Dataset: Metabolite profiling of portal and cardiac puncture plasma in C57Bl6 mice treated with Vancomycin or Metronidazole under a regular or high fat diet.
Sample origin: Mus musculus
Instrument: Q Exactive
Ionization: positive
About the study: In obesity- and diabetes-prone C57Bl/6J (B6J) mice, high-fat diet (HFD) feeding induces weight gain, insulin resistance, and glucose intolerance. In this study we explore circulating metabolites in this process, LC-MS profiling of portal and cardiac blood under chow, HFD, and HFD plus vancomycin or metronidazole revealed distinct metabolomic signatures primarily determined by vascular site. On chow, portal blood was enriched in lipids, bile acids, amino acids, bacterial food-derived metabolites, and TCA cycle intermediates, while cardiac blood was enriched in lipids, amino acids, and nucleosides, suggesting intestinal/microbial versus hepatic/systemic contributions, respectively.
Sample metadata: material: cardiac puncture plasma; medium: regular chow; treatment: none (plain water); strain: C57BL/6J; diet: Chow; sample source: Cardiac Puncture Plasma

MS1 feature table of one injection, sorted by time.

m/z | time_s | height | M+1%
217.103 | 368 | 2.1e5 | -
206.080 | 369 | 3.0e5 | 11
102.127 | 369 | 6.5e5 | -
245.088 | 369 | 4.0e5 | -
136.075 | 369 | 2.3e5 | -
516.298 | 369 | 8.0e5 | 26
338.084 | 369 | 5.9e5 | -
124.086 | 369 | 4.9e5 | -
101.070 | 369 | 4.7e5 | -
292.225 | 369 | 2.2e5 | -
146.979 | 370 | 1.3e6 | 5
124.075 | 370 | 4.2e5 | 9
187.143 | 370 | 4.4e5 | 10
221.044 | 370 | 1.9e5 | -
264.078 | 370 | 1.4e6 | 17
104.061 | 370 | 5.8e5 | -
280.073 | 370 | 3.3e5 | 14
132.047 | 370 | 2.2e5 | -
86.059 | 371 | 8.7e5 | -
215.138 | 371 | 1.9e5 | -
365.102 | 371 | 9.8e5 | 15
277.087 | 371 | 8.1e5 | 9
232.062 | 371 | 1.6e6 | -
100.075 | 371 | 2.5e5 | -
659.476 | 371 | 2.3e5 | -
204.100 | 371 | 2.1e5 | -
189.122 | 371 | 9.1e5 | -
354.135 | 371 | 7.5e5 | -
343.121 | 371 | 7.4e5 | -
474.202 | 371 | 5.1e5 | -
79.022 | 371 | 3.9e5 | -
91.053 | 371 | 2.8e5 | -
79.023 | 371 | 2.5e5 | -
253.116 | 372 | 5.8e5 | -
204.004 | 372 | 5.2e5 | -
543.236 | 372 | 2.5e6 | 22
369.381 | 372 | 9.8e5 | -
77.037 | 372 | 6.9e5 | -
248.073 | 372 | 6.1e5 | -
78.045 | 372 | 7.9e5 | -
167.015 | 373 | 2.7e6 | -
207.055 | 373 | 2.1e6 | -
78.045 | 373 | 1.8e6 | -
227.058 | 373 | 1.3e6 | -
230.043 | 374 | 1.8e6 | -
123.060 | 374 | 1.5e6 | -
639.945 | 374 | 1.4e6 | -
208.042 | 374 | 1.3e6 | -
160.043 | 374 | 6.3e5 | -
105.064 | 374 | 2.6e6 | -
77.037 | 374 | 2.1e6 | -
91.053 | 374 | 7.0e5 | -
131.060 | 374 | 6.2e5 | -
118.064 | 374 | 2.4e6 | -
159.983 | 375 | 1.8e6 | -
159.925 | 375 | 6.1e5 | -
126.065 | 375 | 1.8e6 | -
144.080 | 375 | 1.8e6 | -
230.083 | 376 | 2.5e6 | -
580.091 | 376 | 1.2e6 | -
159.983 | 376 | 7.2e5 | -
108.011 | 376 | 2.1e6 | -
773.069 | 376 | 1.0e6 | -
213.059 | 376 | 8.8e5 | -
127.027 | 376 | 4.2e5 | -
626.075 | 377 | 2.4e6 | -
130.158 | 377 | 9.2e5 | -
354.135 | 377 | 4.7e5 | -
376.048 | 377 | 2.5e6 | -
167.047 | 377 | 2.5e6 | -
523.045 | 377 | 1.1e6 | -
143.048 | 377 | 8.1e5 | -
273.016 | 377 | 6.8e5 | -
628.071 | 377 | 6.1e5 | -
391.281 | 377 | 3.5e5 | -
211.062 | 378 | 1.7e6 | -
398.030 | 378 | 1.6e6 | -
333.124 | 378 | 5.0e5 | -
466.326 | 378 | 4.4e5 | -
182.984 | 378 | 4.1e5 | -
129.020 | 378 | 3.5e5 | -
108.011 | 378 | 2.6e6 | -
127.021 | 378 | 2.0e6 | -
127.018 | 378 | 9.8e5 | -
153.109 | 378 | 5.1e5 | -
112.050 | 378 | 4.0e5 | -
196.033 | 378 | 3.0e5 | -
191.080 | 378 | 2.6e5 | -
378.044 | 378 | 2.5e5 | -
239.147 | 378 | 5.0e5 | -
278.209 | 378 | 3.7e5 | -
151.096 | 378 | 6.9e5 | -
627.077 | 378 | 2.2e5 | -
525.040 | 378 | 2.0e5 | -
80.020 | 378 | 2.0e5 | -
400.026 | 378 | 1.9e5 | -
681.989 | 378 | 1.8e5 | -
319.108 | 379 | 6.2e5 | -
219.075 | 379 | 5.8e5 | -
122.096 | 379 | 3.3e5 | -
